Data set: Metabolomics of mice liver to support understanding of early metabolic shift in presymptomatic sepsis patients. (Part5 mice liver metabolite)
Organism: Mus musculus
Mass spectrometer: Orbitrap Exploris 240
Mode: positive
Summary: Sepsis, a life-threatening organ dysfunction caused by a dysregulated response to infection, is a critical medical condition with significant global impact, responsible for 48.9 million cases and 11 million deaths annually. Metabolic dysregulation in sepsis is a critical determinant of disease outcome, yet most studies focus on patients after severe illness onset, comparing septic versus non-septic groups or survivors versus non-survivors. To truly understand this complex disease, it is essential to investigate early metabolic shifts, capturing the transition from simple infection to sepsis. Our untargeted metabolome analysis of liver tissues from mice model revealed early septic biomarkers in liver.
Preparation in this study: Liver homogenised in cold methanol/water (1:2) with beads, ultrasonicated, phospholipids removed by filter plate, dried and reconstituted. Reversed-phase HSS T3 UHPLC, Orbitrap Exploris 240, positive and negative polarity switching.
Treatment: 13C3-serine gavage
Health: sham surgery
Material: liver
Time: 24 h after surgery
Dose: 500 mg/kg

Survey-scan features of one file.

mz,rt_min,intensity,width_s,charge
743.396,6.75,2.2e5,3,-
490.289,6.76,1.6e6,3,2
588.018,6.76,1.4e6,3,3
132.102,6.76,1.3e6,3,-
473.961,6.76,1.2e6,3,3
501.270,6.76,1.2e6,3,-
245.150,6.76,8.3e5,3,-
764.918,6.76,7.0e5,3,-
765.169,6.76,5.9e5,3,-
403.236,6.76,5.5e5,3,3
120.081,6.76,3.3e5,3,-
500.768,6.76,2.8e5,3,-
637.364,6.76,2.5e5,3,-
514.793,6.76,2.4e5,3,-
362.208,6.77,1.3e6,5,1
309.145,6.77,1.1e6,3,1
393.731,6.77,1.0e6,3,2
291.134,6.77,9.1e5,3,-
626.388,6.77,7.7e5,2,-
529.304,6.77,6.3e5,3,-
824.500,6.77,5.3e5,3,-
691.040,6.77,5.0e5,3,3
799.759,6.77,4.9e5,3,3
782.954,6.77,4.7e5,3,-
634.682,6.77,4.7e5,3,3
707.364,6.77,4.3e5,3,-
557.334,6.77,4.0e5,3,-
707.113,6.77,4.0e5,3,-
913.110,6.77,3.9e5,2,-
783.099,6.77,3.7e5,2,-
166.086,6.77,2.3e5,3,-
581.326,6.77,2.3e5,5,-
502.778,6.77,2.3e5,3,-
215.125,6.77,2.3e5,4,-
117.091,6.77,2.2e5,8,-
607.334,6.77,1.7e5,5,-
564.359,6.78,1.4e6,3,-
303.132,6.78,1.1e6,3,-
472.782,6.78,7.0e5,3,2
529.348,6.78,5.3e5,3,2
583.030,6.78,4.4e5,3,3
660.885,6.78,3.9e5,3,-
233.102,6.78,3.6e5,5,-
796.434,6.78,2.9e5,5,3
660.382,6.78,2.2e5,3,-
190.086,6.78,1.9e5,9,-
676.755,6.78,1.8e5,3,-
293.123,6.78,1.8e5,3,-
785.950,6.78,1.8e5,5,-
530.330,6.79,7.4e5,3,1
572.815,6.79,4.7e5,3,2
492.291,6.79,3.5e5,3,-
694.916,6.79,3.0e5,3,-
556.808,6.79,2.6e5,4,-
654.848,6.79,2.4e5,3,-
655.854,6.79,1.8e5,3,-
680.358,6.79,1.7e5,4,-
435.228,6.80,1.2e6,3,-
677.858,6.80,1.1e6,3,2
423.258,6.80,1.0e6,3,-
457.209,6.80,9.9e5,3,-
328.127,6.80,6.7e5,3,-
193.143,6.80,5.3e5,6,-
617.675,6.80,4.6e5,3,3
688.851,6.80,3.2e5,4,2
744.411,6.80,2.4e5,3,2
807.434,6.80,1.8e5,9,2
578.306,6.80,1.7e5,4,-
295.129,6.81,1.2e6,3,-
352.221,6.81,1.1e6,3,-
643.661,6.81,7.4e5,3,3
299.139,6.81,4.5e5,3,-
199.144,6.81,3.6e5,3,-
488.308,6.81,3.5e5,3,-
472.765,6.81,3.3e5,3,-
364.190,6.81,2.9e5,3,-
682.375,6.81,2.3e5,11,-
713.633,6.81,2.0e5,3,-
164.074,6.81,1.8e5,3,-
340.163,6.81,1.8e5,3,-
835.117,6.81,1.7e5,3,3
559.984,6.83,1.2e6,3,3
316.692,6.83,7.4e5,3,-
773.423,6.83,5.7e5,3,-
847.470,6.83,4.2e5,3,2
505.266,6.83,4.2e5,3,-
773.623,6.83,3.5e5,3,-
565.649,6.83,3.1e5,3,-
792.090,6.83,2.8e5,3,-
561.323,6.83,2.8e5,4,-
792.191,6.83,2.7e5,3,-
644.520,6.83,2.6e5,3,-
681.705,6.83,2.4e5,3,-
647.023,6.83,2.4e5,3,-
836.108,6.83,2.3e5,3,3
688.354,6.83,1.8e5,3,-
707.382,6.83,1.6e5,3,-
316.223,6.84,9.5e5,3,-
608.386,6.84,8.9e5,3,-
441.250,6.84,8.4e5,3,-
696.796,6.84,8.3e5,3,-
696.596,6.84,7.8e5,3,-
718.883,6.84,7.3e5,3,2
188.128,6.84,7.3e5,3,-
673.791,6.84,5.6e5,3,-
696.996,6.84,5.5e5,3,-
338.205,6.84,5.1e5,3,-
271.108,6.84,5.0e5,3,-
673.589,6.84,4.9e5,3,-
870.494,6.84,4.9e5,3,-
696.396,6.84,4.0e5,3,-
652.012,6.84,3.8e5,3,3
433.248,6.84,3.8e5,3,-
479.591,6.84,3.7e5,3,3
580.831,6.84,3.7e5,3,-
841.986,6.84,3.4e5,3,-
572.340,6.84,3.4e5,3,-
153.091,6.84,3.1e5,5,-
399.697,6.84,2.7e5,3,-
669.730,6.84,2.6e5,3,-
674.191,6.84,2.4e5,3,-
125.096,6.84,2.4e5,6,-
107.085,6.84,2.0e5,7,-
714.901,6.84,1.9e5,4,-
142.123,6.84,1.8e5,3,-
603.348,6.84,1.7e5,3,-
854.476,6.85,1.1e6,3,2
387.260,6.85,9.5e5,3,-
557.334,6.85,9.3e5,3,-
569.986,6.85,8.1e5,3,3
498.832,6.85,7.2e5,3,-
312.132,6.85,6.8e5,3,-
714.387,6.85,6.5e5,3,3
466.292,6.85,5.4e5,3,-
528.790,6.85,4.9e5,3,-
302.207,6.85,4.2e5,3,-
232.154,6.85,3.7e5,2,-
317.126,6.85,2.6e5,3,-
152.107,6.85,2.3e5,3,-
696.680,6.85,2.0e5,3,-
141.091,6.85,1.9e5,5,-
568.313,6.85,1.7e5,7,-
668.366,6.86,4.7e5,7,-
668.113,6.86,4.0e5,3,2
635.370,6.86,3.5e5,3,-
890.480,6.86,2.5e5,4,-
795.062,6.86,2.4e5,3,-
832.459,6.86,2.2e5,5,2
717.445,6.86,1.9e5,3,-
723.434,6.86,1.9e5,5,-
858.970,6.86,1.6e5,5,-
417.271,6.86,1.6e5,5,-
172.133,6.87,1.6e6,5,1
514.335,6.87,1.5e6,3,-
623.317,6.87,1.4e6,3,2
472.313,6.87,1.2e6,3,-
342.143,6.87,1.1e6,3,-
350.207,6.87,8.6e5,5,-
155.107,6.87,8.3e5,5,-
226.141,6.87,8.1e5,5,-
488.813,6.87,7.3e5,3,2
490.769,6.87,7.1e5,3,2
571.356,6.87,6.7e5,3,-
372.189,6.87,5.3e5,5,-
683.380,6.87,5.2e5,3,2
173.117,6.87,3.7e5,4,-
521.240,6.87,3.1e5,3,-
721.639,6.87,2.1e5,3,-
809.753,6.87,2.1e5,3,3
806.928,6.87,2.0e5,5,-
407.229,6.87,1.9e5,5,-
166.086,6.87,1.6e5,5,-
343.165,6.88,7.2e5,3,-
403.234,6.88,7.1e5,3,-
652.412,6.88,5.5e5,3,-
607.819,6.88,5.4e5,3,-
631.995,6.88,5.3e5,3,3
109.101,6.88,3.8e5,7,-
708.066,6.88,3.0e5,3,3
326.709,6.88,2.8e5,3,-
602.314,6.88,2.6e5,3,-
781.100,6.88,2.3e5,3,3
695.373,6.88,2.1e5,4,-
715.722,6.88,1.8e5,4,-
575.354,6.89,1.7e6,3,2
443.287,6.89,1.7e6,3,-
757.144,6.89,9.9e5,3,2
594.806,6.89,8.7e5,3,-
718.721,6.89,6.8e5,3,3
352.166,6.89,6.8e5,3,-
582.659,6.89,5.9e5,3,3
373.245,6.89,5.8e5,5,-
548.811,6.89,5.4e5,3,2
756.893,6.89,5.1e5,3,2
737.149,6.89,3.7e5,3,-
571.319,6.89,3.5e5,4,-
413.276,6.89,3.2e5,3,-
761.756,6.89,3.0e5,4,-
571.068,6.89,2.3e5,3,-
430.266,6.89,2.3e5,5,-
395.226,6.89,1.8e5,3,-
661.349,6.89,1.7e5,3,-
805.058,6.89,1.6e5,4,-
758.916,6.89,1.6e5,4,-
267.132,6.90,1.7e6,3,-
200.128,6.90,1.3e6,3,-
456.718,6.90,1.2e6,5,2
679.180,6.90,1.1e6,3,-
678.980,6.90,9.5e5,3,-
316.223,6.90,8.1e5,5,-
708.715,6.90,7.1e5,3,3
696.870,6.90,7.0e5,3,2
848.474,6.90,6.2e5,3,-
679.382,6.90,6.1e5,3,-
848.725,6.90,5.4e5,3,-
678.781,6.90,4.5e5,3,-
613.362,6.90,4.3e5,3,-
447.265,6.90,3.8e5,3,-
95.085,6.90,3.4e5,7,-
140.107,6.90,3.2e5,3,-
801.425,6.90,2.1e5,4,-
403.255,6.90,1.9e5,5,-
456.282,6.91,1.3e6,3,-
331.163,6.91,8.9e5,3,-
335.137,6.91,6.2e5,3,-
366.203,6.91,3.3e5,4,-
722.927,6.91,2.4e5,5,-
478.264,6.91,2.0e5,3,-
784.752,6.92,7.9e5,3,3
696.437,6.92,5.4e5,3,-
362.211,6.92,5.4e5,3,-
374.229,6.92,2.9e5,5,-
753.907,6.92,2.7e5,4,-
786.089,6.92,2.4e5,4,-
811.669,6.92,2.0e5,5,-
686.380,6.92,1.8e5,7,-
364.222,6.94,1.1e6,5,1
733.085,6.94,1.0e6,3,3
564.300,6.94,7.1e5,2,-
575.336,6.94,7.0e5,2,3
689.711,6.94,6.5e5,3,3
492.237,6.94,6.5e5,3,2
461.256,6.94,6.4e5,3,-
665.381,6.94,3.9e5,2,3
656.348,6.94,3.2e5,3,-
451.255,6.94,2.2e5,3,-
548.284,6.94,1.9e5,4,-
757.410,6.94,1.8e5,3,-
343.165,6.95,1.3e6,3,-
593.682,6.95,9.4e5,3,3
276.181,6.95,8.9e5,3,-
360.213,6.95,8.1e5,3,-
586.322,6.95,7.6e5,3,-
421.242,6.95,6.2e5,3,-
539.645,6.95,5.8e5,2,-
526.301,6.95,5.7e5,3,2
747.808,6.95,5.4e5,3,-
748.008,6.95,5.1e5,3,-
747.608,6.95,4.8e5,3,-
542.320,6.95,4.5e5,4,-
747.408,6.95,4.4e5,3,-
332.218,6.95,4.3e5,5,-
435.260,6.95,4.0e5,4,-
227.175,6.95,3.9e5,3,-
365.147,6.95,3.5e5,4,-
878.478,6.95,3.5e5,5,2
408.250,6.95,2.9e5,4,-
934.758,6.95,2.8e5,5,-
754.157,6.95,2.3e5,4,-
734.911,6.95,2.0e5,5,2
615.363,6.96,1.5e6,3,-
615.564,6.96,1.4e6,3,-
615.163,6.96,8.4e5,3,-
294.179,6.96,4.3e5,3,-
115.075,6.96,2.9e5,5,-
934.001,6.96,2.8e5,3,2
498.804,6.96,2.1e5,3,-
786.711,6.97,1.2e6,3,2
933.346,6.97,1.1e6,3,-
615.765,6.97,9.0e5,3,-
557.334,6.97,8.3e5,3,-
786.461,6.97,7.4e5,3,2
798.415,6.97,7.4e5,3,2
645.866,6.97,6.0e5,3,2
798.666,6.97,5.9e5,3,-
933.523,6.97,4.8e5,3,-
933.226,6.97,4.2e5,3,-
771.156,6.97,3.3e5,3,-
798.162,6.97,3.2e5,5,-
437.274,6.97,3.1e5,3,-
629.371,6.97,1.7e5,4,-
346.234,6.98,1.1e6,3,-
350.207,6.98,8.9e5,3,-
514.324,6.98,8.2e5,3,-
415.292,6.98,7.2e5,5,-
497.790,6.98,6.9e5,3,2
639.848,6.98,6.7e5,3,-
401.262,6.98,6.7e5,3,-
933.405,6.98,6.3e5,3,-
440.266,6.98,5.7e5,3,-
933.465,6.98,5.5e5,3,-
933.287,6.98,4.8e5,3,-
247.111,6.98,4.4e5,3,-
934.581,6.98,3.0e5,3,-
842.443,6.98,2.3e5,4,-
936.515,6.98,2.0e5,3,-
763.249,6.99,1.7e6,3,-
311.142,6.99,1.5e6,3,-
826.603,6.99,7.7e5,3,3
197.117,6.99,5.4e5,3,-
708.659,6.99,5.0e5,3,2
704.405,6.99,4.7e5,3,2
580.009,6.99,4.6e5,4,3
237.110,6.99,3.8e5,3,-
831.426,6.99,3.3e5,3,-
215.128,6.99,2.8e5,3,-
765.404,6.99,2.3e5,5,-
763.556,7.00,1.5e6,3,-
763.172,7.00,1.2e6,3,-
902.019,7.00,1.2e6,3,-
826.686,7.00,1.1e6,3,3
320.207,7.00,1.1e6,3,-
901.837,7.00,1.0e6,3,-
827.184,7.00,1.0e6,3,-
901.929,7.00,1.0e6,3,-
366.236,7.00,9.8e5,3,-
618.888,7.00,9.2e5,3,2
763.634,7.00,8.6e5,4,-
557.283,7.00,8.2e5,4,2
763.709,7.00,7.8e5,3,-
709.017,7.00,7.8e5,3,-
902.110,7.00,7.8e5,3,-
901.746,7.00,7.3e5,3,-
763.098,7.00,7.3e5,3,-
708.872,7.00,7.1e5,3,-
708.945,7.00,6.8e5,4,-
352.166,7.00,6.7e5,3,-
618.098,7.00,6.5e5,3,2
708.731,7.00,5.9e5,3,-
824.129,7.00,5.8e5,3,3
709.090,7.00,5.0e5,3,-
902.292,7.00,4.5e5,3,-
901.655,7.00,4.3e5,3,-
213.160,7.00,3.1e5,11,-
826.518,7.00,2.6e5,3,-
763.021,7.00,2.5e5,3,-
724.395,7.00,2.5e5,4,-
831.510,7.00,2.4e5,3,-
765.094,7.00,2.2e5,3,-
626.949,7.01,1.5e6,4,1
772.206,7.01,1.2e6,3,1
618.167,7.01,9.7e5,3,-
627.751,7.01,9.5e5,4,-
423.275,7.01,9.0e5,3,-
417.250,7.01,8.9e5,3,-
340.163,7.01,7.9e5,3,-
617.966,7.01,7.5e5,3,-
227.212,7.01,7.3e5,3,-
390.740,7.01,5.9e5,3,-
299.110,7.01,5.4e5,3,-
618.567,7.01,4.7e5,3,-
788.932,7.01,3.1e5,3,2
789.966,7.01,3.1e5,3,2
627.551,7.02,1.6e6,4,-
585.373,7.02,1.4e6,3,-
618.370,7.02,8.5e5,3,-
522.792,7.02,6.0e5,3,3
677.873,7.02,6.0e5,3,2
747.422,7.02,5.5e5,3,-
790.216,7.02,4.6e5,3,-
789.180,7.02,3.8e5,4,2
756.952,7.02,3.8e5,2,-
522.625,7.02,3.8e5,3,3
733.012,7.02,3.7e5,4,-
747.621,7.02,3.2e5,3,-
753.082,7.02,2.6e5,3,-
796.914,7.02,2.4e5,3,2
801.415,7.02,2.3e5,4,-
470.298,7.02,2.2e5,3,-
509.074,7.04,7.1e5,3,-
445.288,7.04,6.8e5,3,-
525.128,7.04,6.5e5,3,3
529.330,7.04,4.8e5,3,-
441.308,7.04,4.8e5,3,-
802.441,7.04,4.0e5,3,-
641.336,7.04,4.0e5,3,-
524.961,7.04,4.0e5,3,3
641.586,7.04,3.2e5,3,-
797.164,7.04,2.8e5,4,-
750.769,7.04,2.5e5,4,3
800.414,7.04,2.4e5,5,-
463.290,7.04,2.3e5,3,-
629.752,7.05,1.6e6,3,1
299.140,7.05,1.6e6,3,-
630.354,7.05,1.6e6,4,-
786.938,7.05,1.4e6,4,1
630.554,7.05,8.9e5,4,-
672.375,7.05,7.2e5,3,-
793.419,7.05,4.3e5,3,-
544.300,7.05,3.2e5,5,-
